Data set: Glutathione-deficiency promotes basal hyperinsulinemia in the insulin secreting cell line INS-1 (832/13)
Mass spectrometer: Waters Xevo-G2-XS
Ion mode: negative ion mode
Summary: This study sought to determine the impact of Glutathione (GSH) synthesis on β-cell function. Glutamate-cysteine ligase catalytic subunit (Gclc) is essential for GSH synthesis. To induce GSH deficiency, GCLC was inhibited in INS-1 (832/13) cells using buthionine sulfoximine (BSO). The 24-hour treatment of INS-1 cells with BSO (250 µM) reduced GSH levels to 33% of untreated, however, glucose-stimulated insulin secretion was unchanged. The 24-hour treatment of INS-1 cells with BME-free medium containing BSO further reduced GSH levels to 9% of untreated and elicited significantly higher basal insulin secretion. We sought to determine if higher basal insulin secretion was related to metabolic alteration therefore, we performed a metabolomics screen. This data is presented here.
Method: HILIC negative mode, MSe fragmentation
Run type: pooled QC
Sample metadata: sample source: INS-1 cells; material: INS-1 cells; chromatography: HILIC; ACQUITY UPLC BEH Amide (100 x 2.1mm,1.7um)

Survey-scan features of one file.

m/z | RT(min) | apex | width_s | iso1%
860.987 | 5.28 | 2.0e4 | 7 | -
405.015 | 5.28 | 1.7e4 | 3 | -
844.964 | 5.28 | 1.6e4 | 5 | 34
942.989 | 5.28 | 1.6e4 | 5 | -
1062.949 | 5.28 | 1.6e4 | 4 | -
825.974 | 5.28 | 1.6e4 | 3 | -
750.981 | 5.28 | 1.6e4 | 4 | -
1144.952 | 5.28 | 1.5e4 | 5 | -
743.970 | 5.28 | 1.3e4 | 4 | -
907.983 | 5.28 | 1.2e4 | 4 | -
885.966 | 5.28 | 9.9e3 | 4 | -
546.959 | 5.28 | 9.8e3 | 7 | -
967.972 | 5.28 | 9.1e3 | 3 | -
859.967 | 5.28 | 9.1e3 | 3 | -
726.985 | 5.28 | 7.4e3 | 5 | -
1130.943 | 5.28 | 7.0e3 | 4 | -
411.986 | 5.28 | 6.8e3 | 11 | -
280.979 | 5.28 | 4.5e3 | 5 | -
365.029 | 5.28 | 3.1e3 | 5 | -
912.949 | 5.30 | 2.0e4 | 4 | 27
413.001 | 5.30 | 1.8e4 | 7 | -
478.974 | 5.30 | 1.5e4 | 7 | -
330.999 | 5.30 | 1.2e4 | 8 | -
980.942 | 5.30 | 1.2e4 | 4 | -
830.948 | 5.30 | 1.0e4 | 4 | -
777.968 | 5.30 | 8.9e3 | 4 | -
736.965 | 5.30 | 8.7e3 | 4 | -
762.961 | 5.30 | 8.3e3 | 5 | -
614.981 | 5.30 | 7.8e3 | 7 | -
695.963 | 5.30 | 6.1e3 | 4 | -
803.964 | 5.30 | 6.1e3 | 4 | 70
770.960 | 5.30 | 5.7e3 | 3 | -
1114.941 | 5.30 | 4.8e3 | 4 | -
680.958 | 5.30 | 4.8e3 | 5 | -
924.935 | 5.30 | 4.8e3 | 5 | -
729.957 | 5.30 | 4.5e3 | 4 | -
270.097 | 5.30 | 4.3e3 | 8 | -
884.951 | 5.30 | 4.0e3 | 6 | -
480.991 | 5.30 | 3.6e3 | 5 | -
319.094 | 5.32 | 5.3e4 | 6 | -
436.024 | 5.32 | 5.2e4 | 3 | -
354.020 | 5.32 | 3.7e4 | 3 | -
211.075 | 5.32 | 1.1e4 | 7 | -
401.097 | 5.32 | 8.4e3 | 7 | -
846.976 | 5.32 | 6.9e3 | 6 | -
532.977 | 5.32 | 6.1e3 | 8 | -
748.947 | 5.32 | 5.3e3 | 5 | -
314.968 | 5.32 | 4.9e3 | 9 | -
598.953 | 5.32 | 3.2e3 | 5 | -
190.014 | 5.33 | 5.2e4 | 3 | -
246.981 | 5.33 | 2.0e4 | 12 | -
368.976 | 5.33 | 5.5e3 | 11 | -
181.008 | 5.33 | 5.3e3 | 7 | -
450.981 | 5.33 | 5.1e3 | 7 | -
99.005 | 5.33 | 4.0e3 | 7 | -
176.981 | 5.33 | 2.8e3 | 10 | -
666.946 | 5.33 | 2.7e3 | 5 | -
382.956 | 5.33 | 2.3e3 | 4 | -
233.088 | 5.35 | 1.0e4 | 8 | -
342.118 | 5.37 | 2.3e4 | 5 | -
424.123 | 5.37 | 1.8e4 | 4 | -
416.051 | 5.37 | 1.2e4 | 4 | -
298.129 | 5.37 | 8.0e3 | 4 | -
222.076 | 5.37 | 7.3e3 | 4 | -
498.055 | 5.37 | 7.0e3 | 4 | -
402.036 | 5.37 | 5.7e3 | 4 | -
159.038 | 5.37 | 2.3e3 | 4 | -
134.046 | 5.38 | 6.6e4 | 6 | -
170.042 | 5.38 | 3.8e4 | 4 | -
88.039 | 5.38 | 2.3e4 | 5 | -
157.061 | 5.38 | 5.5e3 | 5 | -
91.050 | 5.38 | 5.4e3 | 4 | -
484.038 | 5.38 | 3.9e3 | 4 | -
256.962 | 5.38 | 3.5e3 | 7 | -
362.052 | 5.38 | 3.4e3 | 5 | -
604.016 | 5.38 | 3.2e3 | 4 | -
420.116 | 5.38 | 2.5e3 | 4 | -
248.076 | 5.38 | 2.5e3 | 7 | -
294.065 | 5.40 | 3.7e4 | 4 | -
383.149 | 5.40 | 2.4e4 | 5 | -
376.068 | 5.40 | 8.7e3 | 7 | -
465.150 | 5.40 | 6.3e3 | 4 | -
204.970 | 5.40 | 4.5e3 | 10 | -
296.061 | 5.40 | 2.6e3 | 4 | -
172.956 | 5.42 | 4.3e4 | 7 | -
154.946 | 5.42 | 2.5e4 | 8 | -
322.068 | 5.42 | 2.1e4 | 8 | 14
150.041 | 5.42 | 2.0e4 | 22 | 9
196.993 | 5.42 | 1.7e4 | 7 | -
347.074 | 5.42 | 1.5e4 | 6 | -
116.070 | 5.42 | 9.7e3 | 15 | -
165.040 | 5.42 | 9.4e3 | 9 | -
180.065 | 5.42 | 8.4e3 | 11 | -
469.162 | 5.42 | 6.9e3 | 6 | -
458.073 | 5.42 | 5.8e3 | 6 | -
278.124 | 5.42 | 5.4e3 | 6 | -
349.072 | 5.42 | 5.1e3 | 5 | -
283.263 | 5.42 | 4.8e3 | 13 | -
190.036 | 5.42 | 4.5e3 | 8 | -
173.957 | 5.42 | 4.3e3 | 7 | -
